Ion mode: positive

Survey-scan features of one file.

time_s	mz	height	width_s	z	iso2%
437	504.398	3.3e3	3	-	-
438	751.411	8.5e3	3	-	-
438	166.103	2.9e3	3	-	-
439	261.130	4.5e3	12	-	-
439	383.277	3.0e3	20	-	-
439	514.328	8.6e3	3	-	-
439	437.194	3.4e3	16	-	-
439	514.323	8.6e3	4	-	-
439	229.139	4.3e3	2	-	-
439	790.559	3.1e3	7	-	-
439	534.353	1.1e4	4	1	-
440	340.393	1.1e4	3	-	-
440	343.791	5.2e3	2	-	-
440	746.596	5.5e3	19	-	-
440	263.237	5.2e3	3	-	-
440	337.271	4.6e3	4	-	-
440	377.265	4.1e3	3	-	-
440	439.229	3.0e3	4	1	-
440	536.407	4.5e3	3	-	-
441	317.179	1.4e4	3	1	-
441	335.151	1.1e4	3	1	38
441	243.210	4.0e3	4	1	-
441	385.165	3.0e3	3	-	-
441	702.536	4.5e3	3	-	-
441	445.335	3.0e3	5	-	-
441	311.254	2.9e3	6	-	-
442	326.305	7.3e3	5	1	-
442	399.769	6.3e3	31	-	-
442	344.258	4.0e3	4	1	-
442	490.424	3.4e3	5	-	-
443	493.313	1.9e4	3	-	-
443	658.509	5.1e3	3	1	-
443	472.362	3.9e3	11	-	-
443	133.064	3.8e3	30	-	-
443	184.985	9.0e3	20	-	-
443	371.766	5.9e3	28	-	-
443	215.092	4.7e3	72	-	-
443	149.082	4.2e3	29	-	-
443	762.600	4.5e3	3	-	-
444	143.959	6.8e3	24	-	-
444	186.981	3.6e3	19	-	-
444	412.776	3.4e3	30	-	-
444	337.104	3.4e3	12	-	-
444	398.761	3.2e3	21	-	-
444	371.264	1.2e4	18	-	-
444	125.084	8.5e3	18	-	-
444	185.115	5.3e3	29	-	-
444	305.246	3.3e3	3	-	-
444	496.338	8.4e3	4	1	-
444	614.480	6.3e3	3	1	-
444	437.193	3.8e3	5	-	-
444	735.415	1.6e4	2	1	10
444	359.241	3.4e3	12	-	-
445	361.234	1.3e4	19	-	-
445	140.998	1.1e4	30	-	-
445	217.104	6.4e3	15	-	-
445	478.327	5.7e3	16	-	-
445	134.117	3.6e3	29	-	-
446	514.325	8.6e3	4	-	-
446	570.456	7.5e3	3	1	-
446	515.356	3.2e3	50	-	-
446	744.573	5.0e3	7	-	-
446	538.387	1.4e4	3	1	-
446	166.106	3.6e3	13	-	-
447	560.373	4.6e3	3	-	-
447	534.390	3.0e3	10	1	-
447	531.385	2.9e3	3	-	-
447	493.320	2.0e4	6	-	-
447	435.180	8.0e3	4	-	-
447	526.430	7.5e3	3	1	-
447	536.409	3.3e3	4	-	-
448	351.217	2.2e4	3	1	15
448	809.583	1.2e4	6	-	-
448	293.225	1.1e4	3	1	-
448	518.359	9.8e3	4	1	-
448	752.520	6.8e3	17	1	-
448	329.576	6.1e3	2	-	-
448	735.392	4.1e3	2	1	49
448	269.227	4.1e3	3	-	-
448	259.170	3.9e3	3	-	-
448	453.154	3.5e3	5	1	38
448	372.274	3.4e3	5	-	-
448	115.053	3.4e3	3	-	-
448	452.169	3.2e3	4	-	-
448	728.563	3.1e3	3	-	-
448	218.151	3.0e3	13	-	-
448	804.548	1.1e4	6	1	-
448	383.166	6.5e3	2	1	-
448	778.535	6.4e3	6	1	-
448	717.411	4.7e3	3	1	-
448	247.167	4.7e3	6	-	-
448	766.567	4.0e3	2	-	-
448	833.580	3.3e3	5	-	-
448	128.061	3.3e3	3	-	-
448	828.545	2.9e3	5	1	-
448	744.587	6.6e3	3	-	-
448	482.405	6.2e3	4	-	-
448	487.361	4.9e3	3	-	-
449	305.245	9.1e3	4	1	-
449	383.277	3.8e3	12	-	-
449	480.342	5.5e3	5	1	-
449	125.082	8.4e3	3	-	-
449	562.424	3.4e3	4	-	-
449	359.237	3.1e3	2	-	-
450	679.415	7.7e3	3	1	-
450	443.335	7.6e3	3	-	-
450	438.379	3.3e3	3	-	-
450	695.391	3.0e3	3	1	-
450	491.272	2.9e3	3	-	-
450	182.962	4.1e3	59	-	-
450	546.484	4.0e3	17	-	-
450	377.323	3.1e3	4	-	-
450	399.307	5.5e3	3	-	-
450	332.335	1.3e4	3	-	-
450	280.097	5.3e3	32	-	-
450	100.113	3.6e3	2	-	-
450	382.315	3.1e3	1	-	-
451	125.085	8.1e3	6	-	-
451	229.139	5.1e3	23	-	-
451	284.910	3.6e3	26	-	-
451	257.266	3.2e3	4	-	-
451	362.237	2.9e3	4	-	-
451	355.282	6.1e3	4	-	-
451	217.104	6.0e3	3	-	-
451	400.304	3.7e3	82	-	-
451	359.241	3.5e3	4	-	-
451	867.542	3.2e3	6	1	-
451	504.342	2.8e3	14	-	-
451	343.286	1.5e4	18	2	-
452	378.297	5.0e3	6	1	-
452	311.151	8.2e3	2	1	42
452	352.177	7.9e3	2	1	46
452	219.210	7.8e3	3	1	-
452	238.222	4.0e3	3	-	-
452	445.337	3.5e3	7	-	-
452	318.225	3.4e3	3	-	-
452	255.232	2.9e3	3	-	-
452	237.222	2.3e4	3	-	-
452	334.203	3.8e3	2	-	-
452	310.311	3.2e3	7	-	-
453	602.418	4.0e3	4	-	-
453	735.670	2.0e4	3	-	-
453	742.775	1.6e4	1	-	-
453	738.399	1.5e4	4	-	-
453	796.543	1.1e4	2	1	-
453	755.491	4.7e3	3	-	-
453	781.390	3.5e3	2	1	-
454	159.076	2.3e4	3	1	-
454	753.359	1.4e4	3	1	43
454	378.183	1.4e4	3	2	-
454	325.138	1.1e4	3	-	-
454	360.209	1.1e4	3	2	-
454	529.252	9.6e3	3	1	-
454	714.950	4.0e3	1	-	-
454	716.914	3.9e3	2	-	-
454	490.217	3.8e3	3	-	-
454	697.294	3.3e3	2	-	-
454	107.050	3.2e3	2	-	-
454	804.398	1.3e4	3	1	-
454	585.318	4.9e3	4	1	-
454	697.302	3.2e3	3	-	-
454	721.558	5.8e3	3	-	-
454	724.750	3.0e3	2	-	-
455	484.436	2.0e4	3	1	-
455	777.375	4.1e3	3	1	-
455	629.548	3.6e3	15	1	-
455	787.409	2.9e3	3	1	-
455	259.170	2.6e4	3	1	-
455	717.683	1.9e4	2	-	-
455	603.533	1.5e4	20	1	-
455	359.166	1.4e4	4	-	-
455	627.531	1.2e4	16	1	-
455	510.451	1.1e4	3	1	-
455	734.567	1.1e4	36	-	-
455	203.179	8.5e3	3	-	-
455	249.185	7.8e3	3	-	-
455	757.373	6.7e3	3	1	-
455	177.164	5.9e3	3	-	-
455	601.517	5.4e3	14	1	-
455	289.247	5.2e3	3	-	-
455	732.549	4.6e3	36	-	-
455	346.272	4.6e3	3	-	-
455	703.844	4.6e3	3	-	-
455	167.106	4.0e3	3	-	-
455	145.101	4.0e3	3	-	-
455	358.164	4.0e3	3	-	-
455	193.122	3.8e3	3	-	-
455	129.070	3.8e3	3	-	-
455	712.452	3.7e3	3	-	-
455	119.085	3.4e3	2	-	-
455	443.120	3.3e3	4	-	-
455	625.512	3.2e3	5	1	-
455	173.132	3.1e3	3	-	-
455	118.066	2.3e4	14	-	-
455	207.136	1.6e4	3	1	-
455	687.387	1.4e4	3	1	47
455	744.576	1.3e4	28	-	-
455	794.596	1.3e4	4	-	-
455	605.549	1.2e4	17	1	-
455	341.304	1.2e4	13	-	-
455	724.519	1.1e4	5	-	-
455	217.158	9.5e3	2	-	-
455	128.062	8.6e3	3	-	-
455	577.519	8.2e3	25	1	-
455	115.054	7.0e3	3	-	-
455	812.607	6.9e3	41	-	-
455	131.085	6.4e3	3	-	-
455	813.682	6.1e3	33	1	-
455	185.132	5.9e3	2	-	-
455	171.116	5.8e3	3	-	-
455	790.557	5.7e3	4	1	-
455	575.498	5.1e3	8	-	-
455	191.179	5.0e3	3	-	-
455	189.126	4.8e3	3	-	-
455	729.582	4.8e3	41	-	-
455	739.401	4.7e3	5	-	-
455	421.270	4.6e3	10	-	-
455	175.148	4.5e3	3	-	-
455	121.100	4.5e3	3	-	-
455	91.054	4.2e3	3	-	-
455	147.115	4.2e3	2	-	-
455	629.541	4.1e3	3	1	-
455	700.523	4.0e3	4	1	-
455	105.070	4.0e3	3	-	-
455	161.097	3.9e3	3	-	-
455	566.453	3.9e3	21	-	-
455	588.440	3.7e3	4	-	-
455	149.096	3.7e3	1	-	-
455	133.101	3.6e3	2	-	-
455	151.148	3.5e3	3	-	-
455	117.069	3.4e3	3	-	-
455	625.519	3.3e3	22	1	-
455	129.067	3.3e3	3	-	-
455	614.449	3.2e3	2	-	-
455	137.133	3.2e3	3	-	-
455	609.488	3.1e3	2	-	-
455	816.585	3.1e3	4	-	-
455	802.536	3.0e3	2	-	-
455	213.163	2.9e3	3	-	-
456	669.415	1.7e4	5	1	-
456	766.568	1.7e4	3	1	-
456	762.589	1.4e4	7	-	-
456	850.550	8.4e3	3	1	-
456	223.170	8.0e3	3	-	-
456	411.179	7.4e3	5	-	-
456	772.610	7.3e3	38	-	-
456	365.160	6.6e3	4	-	-
456	209.153	6.5e3	3	-	-
456	633.519	6.1e3	3	1	-
456	792.583	5.6e3	3	-	-
456	271.279	5.3e3	3	-	-
456	782.850	5.1e3	2	-	-
456	135.118	4.9e3	4	-	-
456	592.467	4.7e3	10	1	-
456	417.198	4.7e3	4	-	-
456	437.301	4.1e3	18	1	-
456	163.148	3.8e3	3	-	-
456	848.539	3.8e3	4	1	-
456	740.527	3.7e3	3	-	-
456	718.550	3.6e3	3	-	-
456	816.577	3.4e3	3	-	-
456	583.321	1.2e4	11	-	-
456	565.312	7.1e3	12	1	-
456	411.185	6.9e3	3	-	-
456	675.435	4.8e3	3	1	-
456	876.568	3.8e3	3	1	-
456	480.346	2.2e4	3	1	-
456	583.327	1.1e4	5	1	-
456	502.329	4.3e3	4	-	-
456	793.557	3.2e3	3	-	-
457	480.342	1.9e4	4	1	-
457	410.471	3.1e3	3	-	-
457	425.286	9.9e3	3	1	-
457	219.210	3.2e3	3	-	-
457	282.281	2.6e4	3	1	-
457	237.222	7.5e3	3	-	-
458	544.379	3.3e3	3	-	-
459	217.107	5.8e3	4	-	-
459	174.128	4.2e3	3	-	-
459	166.104	3.3e3	8	-	-
459	369.208	6.3e3	3	-	-
459	848.628	3.1e3	2	1	-
460	387.182	1.1e4	4	1	28
460	149.082	4.1e3	3	-	-
460	133.064	3.5e3	4	-	-
460	623.314	2.1e4	14	1	-
460	375.225	8.3e3	3	-	-
461	169.026	5.3e3	12	-	-
461	338.340	4.6e3	23	-	-
461	546.485	9.1e3	4	1	-
461	301.075	7.9e3	23	-	-
461	341.162	5.9e3	4	-	-
461	376.318	4.9e3	4	1	-
461	259.242	4.3e3	3	-	-
461	645.297	4.1e3	14	1	-
461	764.539	3.0e3	4	-	-
461	443.251	2.9e3	23	-	-
461	782.846	2.1e4	3	-	-
461	811.597	1.9e4	5	-	-
461	725.830	1.5e4	2	-	-
461	754.532	1.5e4	3	1	-
461	413.266	1.4e4	17	1	-
461	361.234	1.4e4	50	1	-
461	335.164	1.3e4	4	1	-
461	854.563	9.0e3	3	1	17
461	792.581	8.7e3	3	-	-
461	742.531	8.7e3	4	-	-
461	639.387	8.2e3	3	1	51
461	344.242	8.2e3	3	1	18
461	723.495	8.1e3	4	-	-
461	835.663	8.0e3	3	1	-
461	793.550	7.4e3	3	-	-
461	175.148	6.4e3	3	-	-
461	824.550	5.9e3	3	-	-
461	189.164	5.7e3	3	-	-
461	437.195	5.7e3	23	1	-
461	740.557	5.6e3	2	-	-
461	161.131	5.4e3	3	-	-
461	816.584	5.1e3	3	1	-
461	193.159	5.0e3	3	-	-
461	303.217	4.6e3	3	1	-
461	147.118	4.5e3	4	-	-
461	149.131	4.4e3	2	-	-
461	179.142	4.3e3	3	-	-
461	709.493	4.2e3	72	1	-
461	588.433	4.0e3	3	1	-
461	133.101	3.9e3	1	-	-
461	463.215	3.5e3	9	-	-
461	575.504	3.5e3	19	1	-
461	614.450	3.3e3	3	-	-
461	459.282	3.2e3	14	-	-
461	481.265	3.1e3	3	-	-
461	236.073	2.9e3	2	-	-
462	325.212	2.5e4	3	1	-
462	850.551	2.2e4	3	1	12
462	794.585	2.0e4	2	1	55
462	741.532	1.1e4	4	-	-
462	798.541	1.1e4	3	-	-
462	666.479	1.0e4	3	1	14
462	762.602	9.9e3	2	-	-
462	848.538	9.4e3	3	1	-
462	707.374	9.0e3	3	-	-
462	360.221	7.1e3	3	-	-
462	461.186	4.9e3	3	-	-
462	207.174	4.5e3	3	-	-
462	147.116	4.5e3	4	-	-
462	818.597	4.3e3	3	1	-
462	872.534	4.3e3	3	1	-
462	163.149	4.1e3	3	-	-
462	537.216	4.0e3	3	-	-
462	709.371	3.4e3	3	1	-
462	105.070	3.2e3	3	-	-
462	465.234	3.1e3	4	-	-
462	334.164	3.0e3	4	-	-
462	837.674	2.9e3	3	-	-
462	119.085	2.9e3	3	-	-
462	165.126	2.9e3	2	-	-
462	822.528	2.8e3	4	-	-
462	876.569	8.4e3	3	1	26
462	393.200	7.8e3	3	1	-
462	765.539	4.3e3	3	-	-
462	457.343	3.8e3	3	-	-
462	495.246	3.5e3	4	-	-
462	498.450	3.3e3	2	-	-
462	218.151	3.4e3	16	-	-
462	629.551	2.8e3	2	-	-
462	765.530	4.2e3	3	-	-
462	383.204	3.6e3	2	-	-
463	357.299	4.4e3	3	-	-
463	722.504	5.1e3	6	-	-
464	716.548	1.3e4	3	1	-
464	721.500	5.8e3	3	-	-
464	354.286	5.0e3	40	-	-
464	718.572	3.6e3	9	-	-
464	133.063	3.2e3	35	-	-
464	185.115	6.9e3	75	-	-
464	415.235	5.8e3	3	-	-
464	399.257	2.9e3	19	-	-
464	282.281	6.1e3	2	-	-
464	383.279	4.2e3	2	-	-
464	220.023	3.0e3	25	-	-
465	353.264	5.8e3	3	-	-
465	672.524	1.8e4	3	1	7
465	677.480	6.5e3	3	1	-
466	383.202	3.7e3	3	-	-
466	445.331	3.5e3	8	-	-
467	628.499	2.6e4	3	1	-
467	633.453	7.9e3	3	1	-
467	554.316	3.8e3	4	-	-
467	369.344	3.4e3	4	-	-
467	460.272	3.3e3	21	-	-
467	583.317	4.3e3	2	-	-
467	281.212	4.2e3	3	-	-
467	796.514	3.9e3	4	-	-
467	865.522	3.6e3	8	-	-
468	217.107	6.6e3	6	-	-
468	492.347	4.0e3	3	-	-
468	478.328	3.1e3	21	-	-
468	210.127	1.2e4	3	1	-
468	589.424	1.1e4	3	1	8
